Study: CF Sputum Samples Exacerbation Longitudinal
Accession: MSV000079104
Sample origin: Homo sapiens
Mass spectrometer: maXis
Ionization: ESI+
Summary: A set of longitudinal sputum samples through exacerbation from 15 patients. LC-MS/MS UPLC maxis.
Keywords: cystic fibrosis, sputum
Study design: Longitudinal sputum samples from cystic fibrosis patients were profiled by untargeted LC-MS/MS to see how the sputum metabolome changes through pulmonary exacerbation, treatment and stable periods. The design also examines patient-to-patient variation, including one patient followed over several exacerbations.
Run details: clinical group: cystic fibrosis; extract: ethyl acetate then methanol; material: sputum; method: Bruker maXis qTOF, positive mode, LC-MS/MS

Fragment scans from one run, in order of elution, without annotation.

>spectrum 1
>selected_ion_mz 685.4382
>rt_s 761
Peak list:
{90.9937, 20%}
{150.1309, 31%}
{158.9651, 19%}
{208.9479, 31%}
{226.9516, 23%}
{230.9328, 17%}
{270.9749, 19%}
{381.3546, 18%}
{406.9507, 18%}
{437.9018, 19%}
{491.9001, 26%}
{529.4426, 20%}
{617.5253, 20%}
{685.4406, 100%}
END

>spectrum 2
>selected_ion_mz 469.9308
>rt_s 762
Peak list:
{129.9938, 100%}
{158.9639, 53%}
{194.0067, 43%}
{197.9751, 89%}
{200.9538, 39%}
{226.9519, 36%}
{230.0686, 39%}
{265.9658, 32%}
{267.1218, 29%}
{403.2056, 39%}
{403.3255, 30%}
{427.3011, 29%}
{466.5204, 30%}
{467.5440, 32%}
END

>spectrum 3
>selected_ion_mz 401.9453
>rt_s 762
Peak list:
{129.9898, 100%}
{198.9807, 12%}
{200.9574, 23%}
{221.9725, 15%}
{222.1950, 19%}
{255.1127, 17%}
{259.1144, 10%}
{265.9603, 19%}
{273.0269, 8%}
{283.2712, 27%}
{289.0940, 17%}
{340.3556, 5%}
{400.2219, 14%}
END

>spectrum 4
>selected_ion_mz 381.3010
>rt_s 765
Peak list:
{107.9668, 100%}
{138.0688, 29%}
{142.9591, 62%}
{179.9772, 55%}
{195.1031, 38%}
{217.1041, 24%}
{242.9343, 50%}
{361.1403, 46%}
{361.1932, 40%}
{379.2278, 28%}
END

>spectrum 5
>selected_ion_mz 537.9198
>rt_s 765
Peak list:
{90.9767, 39%}
{129.9897, 68%}
{130.9919, 36%}
{158.9668, 80%}
{174.9637, 35%}
{185.0533, 35%}
{197.9781, 100%}
{200.9547, 56%}
{226.2628, 34%}
{255.2820, 39%}
{265.9692, 99%}
{305.1716, 44%}
{336.9203, 40%}
{410.2616, 42%}
END

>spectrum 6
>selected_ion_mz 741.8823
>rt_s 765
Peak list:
{183.1280, 35%}
{184.0776, 39%}
{200.9625, 38%}
{226.9556, 61%}
{265.9679, 100%}
{294.9366, 30%}
{336.9345, 63%}
{362.9384, 84%}
{381.3235, 35%}
{401.2458, 26%}
{401.9362, 33%}
{404.9167, 29%}
{488.8548, 27%}
{739.6092, 36%}
END

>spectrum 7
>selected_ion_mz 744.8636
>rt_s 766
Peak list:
{226.9552, 92%}
{267.1690, 40%}
{270.9791, 45%}
{315.0016, 39%}
{336.9299, 67%}
{362.9313, 47%}
{404.9197, 82%}
{422.9023, 39%}
{430.9225, 59%}
{469.9294, 61%}
{472.9060, 86%}
{540.8926, 100%}
{605.5551, 58%}
{608.8743, 43%}
END

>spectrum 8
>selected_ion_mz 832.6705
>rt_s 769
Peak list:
{158.9709, 10%}
{184.0827, 10%}
{200.9535, 20%}
{216.9194, 13%}
{226.9545, 24%}
{242.9279, 21%}
{284.9401, 9%}
{449.9106, 10%}
{556.8591, 9%}
{570.8705, 12%}
{608.8753, 9%}
{690.8517, 10%}
{702.8879, 9%}
{832.6730, 100%}
END

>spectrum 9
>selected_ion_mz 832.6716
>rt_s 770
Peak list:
{197.9853, 12%}
{216.9252, 14%}
{226.9580, 30%}
{336.9276, 9%}
{361.2726, 10%}
{362.9347, 21%}
{421.9042, 14%}
{447.9246, 9%}
{493.1854, 9%}
{516.9380, 10%}
{591.8329, 10%}
{650.5509, 11%}
{667.5950, 10%}
{832.6763, 100%}
END

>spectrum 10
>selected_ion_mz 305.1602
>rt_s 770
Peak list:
{61.8943, 32%}
{91.0558, 28%}
{212.2301, 26%}
{212.2491, 45%}
{213.2505, 21%}
{234.1559, 29%}
{263.1570, 28%}
{273.8760, 15%}
{288.1506, 26%}
{303.1827, 26%}
{305.1625, 100%}
END

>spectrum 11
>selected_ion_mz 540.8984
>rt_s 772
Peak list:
{129.9895, 12%}
{134.0182, 13%}
{135.0056, 23%}
{158.9651, 12%}
{172.1139, 11%}
{197.9814, 14%}
{200.9532, 100%}
{226.9537, 18%}
{265.9626, 18%}
{270.9823, 13%}
{282.3157, 12%}
{290.9988, 13%}
{421.2709, 14%}
{494.4503, 15%}
END

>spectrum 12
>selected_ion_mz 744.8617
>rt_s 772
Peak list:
{129.9887, 44%}
{200.9570, 80%}
{226.9536, 91%}
{242.9293, 26%}
{265.9729, 41%}
{268.9449, 26%}
{270.9789, 55%}
{294.9503, 27%}
{336.9272, 71%}
{362.9338, 33%}
{404.9153, 45%}
{605.5474, 47%}
{606.5542, 35%}
{709.3865, 100%}
END

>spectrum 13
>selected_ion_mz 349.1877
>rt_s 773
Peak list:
{224.1930, 28%}
{252.1113, 6%}
{304.2024, 16%}
{321.3061, 2%}
{347.2487, 14%}
{349.1866, 100%}
END

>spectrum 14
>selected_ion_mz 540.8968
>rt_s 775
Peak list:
{129.9881, 27%}
{135.0016, 36%}
{158.9649, 32%}
{200.9560, 100%}
{226.9567, 37%}
{230.9298, 20%}
{265.9593, 20%}
{268.9579, 23%}
{270.9849, 23%}
{327.2265, 24%}
{330.8835, 21%}
{338.9288, 23%}
{538.3223, 23%}
{539.2903, 24%}
END

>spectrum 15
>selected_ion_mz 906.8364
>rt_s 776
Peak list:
{226.9534, 44%}
{283.0289, 14%}
{326.0647, 14%}
{362.9307, 100%}
{413.9665, 13%}
{430.9189, 79%}
{431.9202, 30%}
{447.9077, 13%}
{469.9268, 13%}
{488.8677, 14%}
{496.8828, 14%}
{498.9081, 92%}
{566.9006, 29%}
{634.8931, 16%}
END

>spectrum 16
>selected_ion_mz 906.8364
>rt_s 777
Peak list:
{158.9689, 30%}
{200.9451, 11%}
{226.9547, 100%}
{265.9733, 14%}
{267.9666, 13%}
{283.0233, 16%}
{294.9370, 11%}
{362.9330, 59%}
{430.9226, 79%}
{498.9094, 57%}
{499.9178, 16%}
{566.8979, 31%}
{634.8818, 30%}
{770.8542, 17%}
END

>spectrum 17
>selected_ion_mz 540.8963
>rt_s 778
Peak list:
{130.9942, 10%}
{135.0039, 12%}
{180.0600, 8%}
{197.9797, 11%}
{200.9549, 100%}
{204.0007, 8%}
{219.9844, 8%}
{226.9519, 16%}
{265.9668, 9%}
{309.1374, 8%}
{386.1265, 8%}
{427.2970, 8%}
{473.3542, 9%}
{482.5389, 15%}
END

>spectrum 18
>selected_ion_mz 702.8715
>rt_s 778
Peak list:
{158.9647, 16%}
{184.0717, 5%}
{226.9540, 100%}
{227.9608, 6%}
{228.9572, 7%}
{265.9603, 5%}
{294.9428, 10%}
{315.0122, 4%}
{340.2985, 7%}
{362.9289, 32%}
{363.9305, 4%}
{364.9436, 4%}
{430.9177, 7%}
{498.9167, 5%}
END

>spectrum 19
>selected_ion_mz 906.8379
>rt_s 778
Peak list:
{226.9556, 64%}
{265.9691, 17%}
{362.9294, 100%}
{363.9348, 16%}
{369.9948, 16%}
{430.9197, 84%}
{498.9090, 43%}
{499.9061, 27%}
{566.8893, 28%}
{566.9763, 16%}
{606.5577, 15%}
{700.8052, 17%}
{782.5831, 16%}
{824.5623, 16%}
END

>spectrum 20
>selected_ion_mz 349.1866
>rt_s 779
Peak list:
{150.1309, 34%}
{216.9311, 31%}
{283.0251, 24%}
{331.1696, 18%}
{332.2498, 28%}
{349.1906, 100%}
END

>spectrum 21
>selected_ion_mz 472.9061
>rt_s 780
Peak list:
{129.9881, 100%}
{135.0055, 73%}
{158.9677, 81%}
{162.9418, 29%}
{174.9348, 26%}
{197.9784, 31%}
{200.9531, 55%}
{226.9622, 40%}
{270.9755, 31%}
{312.8859, 36%}
{314.7615, 18%}
{339.1451, 20%}
{471.3453, 24%}
{471.3617, 37%}
END

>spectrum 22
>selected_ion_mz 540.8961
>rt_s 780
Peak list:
{129.9897, 44%}
{134.9969, 17%}
{135.0131, 19%}
{158.9651, 23%}
{198.9554, 14%}
{200.9556, 100%}
{201.9620, 19%}
{226.9523, 37%}
{243.9458, 34%}
{255.2971, 29%}
{266.9707, 13%}
{270.9919, 16%}
{341.1675, 17%}
{538.3269, 13%}
END

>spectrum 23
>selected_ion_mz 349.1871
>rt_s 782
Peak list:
{91.0659, 26%}
{125.1433, 45%}
{213.0181, 28%}
{214.9921, 21%}
{232.0532, 11%}
{240.2770, 36%}
{347.2578, 37%}
{349.1901, 100%}
END

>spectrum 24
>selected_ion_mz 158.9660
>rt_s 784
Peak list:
{106.5130, 5%}
{131.0557, 48%}
{131.2951, 21%}
{145.0777, 100%}
{146.0850, 35%}
END

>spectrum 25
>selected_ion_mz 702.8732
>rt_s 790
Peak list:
{158.9676, 10%}
{184.0756, 20%}
{226.9549, 100%}
{294.9416, 10%}
{362.9306, 33%}
{430.9215, 8%}
{498.9046, 2%}
END

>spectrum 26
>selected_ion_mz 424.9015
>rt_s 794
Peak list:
{214.9218, 100%}
{220.9368, 93%}
{232.9351, 64%}
{233.9306, 47%}
{250.9412, 85%}
{308.8506, 49%}
{318.8671, 55%}
{330.9017, 45%}
{331.2236, 63%}
{339.2258, 65%}
{343.3288, 47%}
{347.1989, 49%}
{367.2084, 43%}
{367.2627, 44%}
END

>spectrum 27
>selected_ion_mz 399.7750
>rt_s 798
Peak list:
{295.1945, 17%}
{313.2082, 13%}
{314.2149, 13%}
{318.8799, 19%}
{321.2158, 22%}
{322.2125, 13%}
{331.2180, 48%}
{332.2187, 14%}
{336.8851, 12%}
{339.2234, 100%}
{340.2259, 24%}
{351.8515, 12%}
{357.2355, 40%}
{372.8769, 12%}
END

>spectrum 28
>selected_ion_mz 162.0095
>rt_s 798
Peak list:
{97.9900, 40%}
{114.9194, 41%}
{115.9736, 51%}
{116.9301, 45%}
{119.0739, 43%}
{121.0912, 39%}
{122.9461, 38%}
{126.9718, 43%}
{134.0964, 75%}
{134.9483, 43%}
{135.1054, 61%}
{140.9602, 46%}
{146.0831, 62%}
{148.1113, 100%}
END

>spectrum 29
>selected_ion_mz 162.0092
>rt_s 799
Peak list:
{116.9347, 42%}
{130.0643, 35%}
{132.0853, 32%}
{133.0742, 43%}
{134.0827, 28%}
{134.0999, 32%}
{134.9425, 32%}
{135.1074, 100%}
{136.9416, 28%}
{138.9635, 33%}
{146.0885, 29%}
{149.1254, 42%}
{152.9532, 57%}
{158.9703, 33%}
END

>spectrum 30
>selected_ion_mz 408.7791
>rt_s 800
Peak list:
{214.9206, 24%}
{232.9330, 16%}
{242.9281, 13%}
{295.1987, 26%}
{296.2018, 21%}
{300.8620, 14%}
{306.1737, 13%}
{313.2084, 57%}
{314.2127, 18%}
{331.2180, 100%}
{339.2104, 14%}
{340.3997, 13%}
{349.8943, 14%}
{370.8821, 16%}
END

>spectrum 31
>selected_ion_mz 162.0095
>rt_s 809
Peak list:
{88.9531, 42%}
{106.9654, 48%}
{116.9336, 52%}
{120.0772, 38%}
{122.0172, 45%}
{122.9504, 43%}
{132.0167, 57%}
{134.0993, 100%}
{134.9482, 43%}
{135.1084, 78%}
{140.9656, 47%}
{146.0909, 42%}
{147.1006, 38%}
{149.9846, 52%}
END

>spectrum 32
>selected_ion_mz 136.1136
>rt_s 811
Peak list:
{94.0798, 44%}
{97.9624, 56%}
{97.9959, 68%}
{106.0669, 54%}
{107.0683, 40%}
{107.8544, 19%}
{116.9250, 13%}
{120.0813, 100%}
{121.0866, 98%}
{122.0941, 45%}
{134.0979, 59%}
END

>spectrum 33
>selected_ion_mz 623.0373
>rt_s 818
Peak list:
{351.9149, 30%}
{437.3481, 46%}
{462.5141, 64%}
{477.7593, 42%}
{477.9979, 64%}
{500.7321, 46%}
{510.7664, 30%}
{512.2608, 35%}
{513.2883, 42%}
{535.1593, 48%}
{540.0046, 72%}
{563.2813, 46%}
{619.3407, 32%}
{623.0424, 100%}
END

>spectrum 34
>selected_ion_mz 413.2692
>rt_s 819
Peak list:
{175.9074, 44%}
{215.0358, 46%}
{291.8958, 49%}
{310.9197, 51%}
{313.9076, 46%}
{316.8568, 68%}
{332.8737, 85%}
{334.8670, 59%}
{350.8808, 49%}
{352.8752, 81%}
{353.8728, 81%}
{368.9018, 48%}
{370.8891, 94%}
{372.8811, 100%}
END

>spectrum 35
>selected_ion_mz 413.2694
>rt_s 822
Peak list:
{256.8871, 64%}
{274.8937, 52%}
{292.9041, 48%}
{305.9196, 35%}
{310.9252, 49%}
{311.8377, 31%}
{316.8510, 40%}
{332.8702, 64%}
{334.8693, 44%}
{346.8684, 30%}
{350.8727, 34%}
{352.8764, 98%}
{370.8875, 100%}
{372.8965, 33%}
END

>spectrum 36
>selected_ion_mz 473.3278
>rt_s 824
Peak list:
{149.0088, 65%}
{217.0630, 30%}
{324.8440, 36%}
{326.2983, 33%}
{328.8305, 34%}
{351.3775, 30%}
{361.9160, 29%}
{364.8790, 31%}
{370.8873, 32%}
{372.8600, 35%}
{378.3601, 30%}
{392.8822, 29%}
{423.0251, 32%}
{473.3239, 100%}
END

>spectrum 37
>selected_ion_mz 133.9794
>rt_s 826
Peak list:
{97.9368, 23%}
{106.0698, 26%}
{110.9790, 8%}
{115.9457, 6%}
{116.9326, 24%}
{119.0348, 28%}
{120.0815, 22%}
{120.9467, 25%}
{121.0883, 100%}
{133.9816, 32%}
END

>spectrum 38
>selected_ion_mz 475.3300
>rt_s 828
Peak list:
{239.2355, 33%}
{310.9281, 33%}
{366.8738, 39%}
{386.8425, 31%}
{391.8651, 31%}
{397.3564, 31%}
{415.8475, 31%}
{427.3093, 38%}
{427.3381, 31%}
{427.8402, 34%}
{431.3629, 37%}
{432.8688, 31%}
{455.1881, 42%}
{473.3225, 100%}
END

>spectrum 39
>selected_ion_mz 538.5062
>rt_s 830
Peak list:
{390.3931, 20%}
{395.4767, 20%}
{404.4980, 21%}
{423.7991, 22%}
{433.1877, 21%}
{442.4902, 49%}
{451.4977, 43%}
{480.4892, 42%}
{487.8345, 22%}
{494.8442, 21%}
{498.4994, 100%}
{499.0011, 37%}
{507.5044, 62%}
{508.0354, 22%}
END

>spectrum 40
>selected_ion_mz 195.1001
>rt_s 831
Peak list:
{101.9561, 40%}
{109.9249, 41%}
{116.9315, 39%}
{135.0539, 41%}
{142.9306, 42%}
{145.9587, 58%}
{153.9677, 49%}
{156.8943, 42%}
{156.9691, 44%}
{158.9626, 42%}
{164.9345, 56%}
{174.9749, 100%}
{179.9345, 40%}
{182.9719, 39%}
END

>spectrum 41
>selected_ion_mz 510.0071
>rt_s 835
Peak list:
{388.8988, 100%}
{389.9026, 48%}
{390.9044, 52%}
{396.6902, 66%}
{410.1045, 64%}
{413.3351, 53%}
{413.8846, 50%}
{415.2998, 60%}
{430.4829, 57%}
{446.8554, 61%}
{446.9900, 51%}
{447.1583, 54%}
{453.2772, 52%}
{498.5123, 61%}
END

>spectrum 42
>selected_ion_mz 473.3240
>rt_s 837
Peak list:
{171.0112, 25%}
{200.0691, 23%}
{267.1268, 25%}
{291.1211, 25%}
{338.3502, 27%}
{357.8536, 25%}
{370.8835, 35%}
{375.8287, 22%}
{381.8445, 26%}
{382.0895, 27%}
{416.8668, 23%}
{417.3342, 26%}
{430.8464, 23%}
{473.3271, 100%}
END

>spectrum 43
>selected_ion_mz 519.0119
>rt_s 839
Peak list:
{388.3275, 52%}
{395.9850, 50%}
{412.8901, 50%}
{420.8788, 56%}
{422.3459, 52%}
{428.2972, 54%}
{435.8552, 51%}
{438.8603, 49%}
{448.3586, 51%}
{451.4941, 100%}
{458.3292, 62%}
{464.7897, 53%}
{480.5213, 66%}
{497.4819, 56%}
END

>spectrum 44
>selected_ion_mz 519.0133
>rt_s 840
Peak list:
{329.9936, 37%}
{335.8837, 45%}
{373.1482, 37%}
{384.1697, 33%}
{400.3653, 50%}
{409.4196, 33%}
{435.4980, 37%}
{447.5330, 34%}
{448.8391, 36%}
{451.4932, 69%}
{460.4919, 34%}
{479.0522, 42%}
{498.4995, 100%}
{507.4912, 41%}
END
